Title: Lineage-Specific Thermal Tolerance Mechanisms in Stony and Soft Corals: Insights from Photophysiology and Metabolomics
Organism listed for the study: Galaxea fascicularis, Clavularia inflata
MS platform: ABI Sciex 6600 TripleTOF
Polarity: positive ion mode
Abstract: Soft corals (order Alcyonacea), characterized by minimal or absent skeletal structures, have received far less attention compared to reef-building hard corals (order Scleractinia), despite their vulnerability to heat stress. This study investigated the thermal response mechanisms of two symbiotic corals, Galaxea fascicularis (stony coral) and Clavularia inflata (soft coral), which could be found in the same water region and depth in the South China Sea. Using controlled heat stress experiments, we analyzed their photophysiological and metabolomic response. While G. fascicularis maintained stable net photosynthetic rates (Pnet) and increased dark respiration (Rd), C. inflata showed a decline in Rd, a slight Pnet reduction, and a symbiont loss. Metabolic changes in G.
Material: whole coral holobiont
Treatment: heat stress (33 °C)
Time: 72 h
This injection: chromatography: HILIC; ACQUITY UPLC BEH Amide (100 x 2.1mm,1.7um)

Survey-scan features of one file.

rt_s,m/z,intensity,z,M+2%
401,72.081,1.4e6,-,-
401,123.055,1.3e6,-,-
401,483.061,1.1e6,-,-
403,404.993,9.5e5,1,-
404,260.172,8.3e5,-,-
405,91.050,1.9e6,-,-
405,306.932,1.2e6,-,-
405,510.239,1.0e6,2,-
406,164.921,3.0e6,-,-
406,339.111,7.8e5,-,-
407,236.113,4.7e6,1,11
407,173.082,1.9e6,-,-
407,188.093,1.9e6,-,-
407,159.067,1.7e6,-,-
407,201.089,1.4e6,-,-
407,137.082,1.3e6,-,-
407,187.098,1.2e6,-,-
407,215.104,9.6e5,-,-
407,224.093,9.3e5,-,-
407,205.082,8.7e5,-,-
407,453.196,8.1e5,2,-
407,162.076,7.6e6,-,-
407,82.065,2.8e6,-,-
407,382.838,2.0e6,-,-
407,176.093,1.9e6,-,-
407,186.077,1.6e6,-,-
407,162.103,1.6e6,-,-
407,200.093,1.5e6,-,-
407,187.072,1.2e6,-,-
407,172.087,1.2e6,-,-
407,160.062,8.9e5,-,-
407,347.145,8.1e5,-,-
407,213.113,7.9e5,-,-
408,142.939,4.5e6,-,-
408,480.793,2.0e6,-,-
408,404.820,1.8e6,-,-
408,502.772,1.7e6,-,-
408,218.975,1.6e6,-,-
408,401.870,1.5e6,-,-
408,376.820,1.4e6,-,-
408,199.098,1.3e6,-,-
408,475.837,1.2e6,-,-
408,297.898,1.2e6,-,-
408,281.920,1.1e6,-,-
408,518.751,1.1e6,-,-
408,132.066,1.1e6,-,-
408,360.843,1.0e6,-,-
408,382.824,1.0e6,-,-
408,378.853,1.0e6,-,-
408,214.109,9.1e5,-,-
408,644.707,8.2e5,-,-
408,130.050,8.2e5,-,-
408,221.008,7.8e5,-,-
409,202.997,2.8e6,-,-
409,426.802,1.5e6,-,-
409,445.834,1.1e6,-,-
409,398.801,1.1e6,-,-
409,423.852,1.0e6,-,-
409,284.870,9.4e6,-,-
409,568.733,1.2e6,-,-
409,540.734,1.2e6,-,-
409,830.606,9.1e5,-,-
409,562.718,8.3e5,-,-
410,546.753,2.8e6,-,-
410,764.663,2.0e6,-,-
410,786.647,1.7e6,-,-
410,808.625,1.5e6,-,-
410,565.783,1.2e6,-,-
411,100.051,6.4e6,1,-
411,303.902,4.7e6,1,15
411,213.123,4.3e6,1,-
411,524.772,2.9e6,-,-
411,147.085,2.8e6,-,-
411,502.789,2.6e6,-,-
411,128.071,2.1e6,-,-
411,319.880,1.5e6,-,-
411,344.929,1.4e6,-,-
411,321.913,1.4e6,-,-
411,497.833,1.3e6,-,-
411,259.937,1.2e6,-,-
411,759.709,1.2e6,-,-
411,543.802,1.0e6,-,-
411,1004.561,9.2e5,-,-
411,701.113,9.0e5,1,-
411,537.812,7.8e5,-,-
411,209.048,1.1e7,1,5
411,126.078,9.2e6,-,-
411,112.062,5.1e6,-,-
411,389.203,1.6e6,-,-
411,116.071,8.2e5,-,-
412,204.087,1.1e6,-,-
413,325.884,2.3e6,1,15
413,347.866,9.8e5,-,-
413,306.852,2.6e6,-,-
413,341.862,7.9e5,-,-
415,491.224,1.3e6,1,-
415,388.843,1.0e6,-,-
415,328.834,9.3e5,-,-
415,295.129,6.6e6,1,-
416,264.090,2.2e6,-,-
421,136.087,1.7e6,-,-
421,123.067,1.3e6,-,-
422,455.117,1.8e6,-,-
422,452.233,1.4e6,2,-
423,112.062,5.1e6,-,-
423,178.108,1.3e6,-,-
425,182.079,4.8e6,-,-
426,126.078,9.3e6,-,-
426,112.062,5.0e6,-,-
426,165.058,2.0e6,-,-
426,127.073,1.9e6,-,-
428,611.168,9.4e5,-,-
429,83.061,8.1e6,-,-
429,112.062,5.1e6,-,-
429,262.982,1.6e6,-,-
430,126.078,8.9e6,-,-
430,128.954,1.5e6,-,-
432,568.313,8.8e5,2,-
434,247.004,2.8e6,-,-
434,329.007,2.1e6,-,-
437,414.197,1.4e6,1,-
438,257.161,8.9e5,-,-
438,344.984,1.0e6,-,-
439,313.132,1.2e6,-,-
440,126.078,8.9e6,-,-
444,126.078,8.7e6,-,-
447,112.062,4.7e6,-,-
450,112.062,4.4e6,-,-
452,247.096,1.3e6,-,-
453,151.035,1.6e6,-,-
456,112.062,4.6e6,-,-
460,112.062,4.6e6,-,-
465,404.993,1.2e6,-,-
466,126.078,9.0e6,-,-
466,180.979,8.4e5,-,-
467,112.062,4.8e6,-,-
480,112.062,4.7e6,-,-
483,166.051,1.4e6,1,12
483,158.012,1.4e6,-,-
483,389.016,9.7e5,-,-
484,181.028,3.0e6,1,-
485,165.051,1.2e7,1,2
485,140.002,7.4e6,1,-
486,112.062,4.8e6,-,-
486,473.169,1.5e6,-,-
488,143.036,9.0e5,-,-
488,118.086,6.6e6,-,-
488,98.975,1.7e6,-,-
488,125.025,7.9e5,-,-
489,332.608,8.9e5,2,-
490,167.049,1.9e6,-,-
490,322.990,1.4e6,-,-
490,124.024,5.8e6,1,15
491,144.033,1.1e6,-,-
492,183.062,1.5e6,1,-
494,194.118,1.2e6,-,-
495,277.092,1.5e6,2,-
496,112.062,4.2e6,-,-
500,112.062,4.3e6,1,-
500,442.747,1.4e6,2,-
500,131.129,5.4e6,-,-
504,112.062,4.3e6,-,-
512,112.062,4.5e6,1,-
512,114.103,1.2e6,-,-
514,203.150,3.2e6,-,-
514,205.155,1.3e6,-,-
515,142.035,6.6e6,-,-
518,371.265,4.6e6,1,-
519,112.062,4.6e6,-,-
520,126.078,9.0e6,-,-
520,221.655,3.0e6,2,-
520,442.302,8.6e5,1,-
528,126.078,8.4e6,-,-
528,305.700,9.0e5,2,-
530,104.071,7.9e5,-,-
532,170.092,2.2e6,-,-
535,308.197,7.8e5,-,-
536,101.035,1.5e6,-,-
539,126.077,8.5e6,-,-
540,112.062,4.4e6,-,-
546,160.046,9.6e5,-,-
548,321.913,2.5e6,-,-
558,126.077,9.4e6,-,-
558,112.062,4.7e6,-,-
558,122.081,1.1e6,-,-
560,139.059,1.5e6,-,-
560,179.074,1.0e7,1,4
560,171.066,4.2e6,2,-
560,117.055,3.8e6,1,-
561,277.110,1.1e7,1,5
561,99.044,6.9e6,1,-
565,189.160,1.1e7,1,-
566,100.112,4.6e6,1,-
570,144.102,4.2e6,1,-
570,132.102,1.1e6,-,-
570,146.118,1.9e6,-,-
570,174.124,1.5e6,-,-
570,158.118,1.1e6,-,-
573,103.087,7.8e5,-,-
574,112.062,4.6e6,-,-
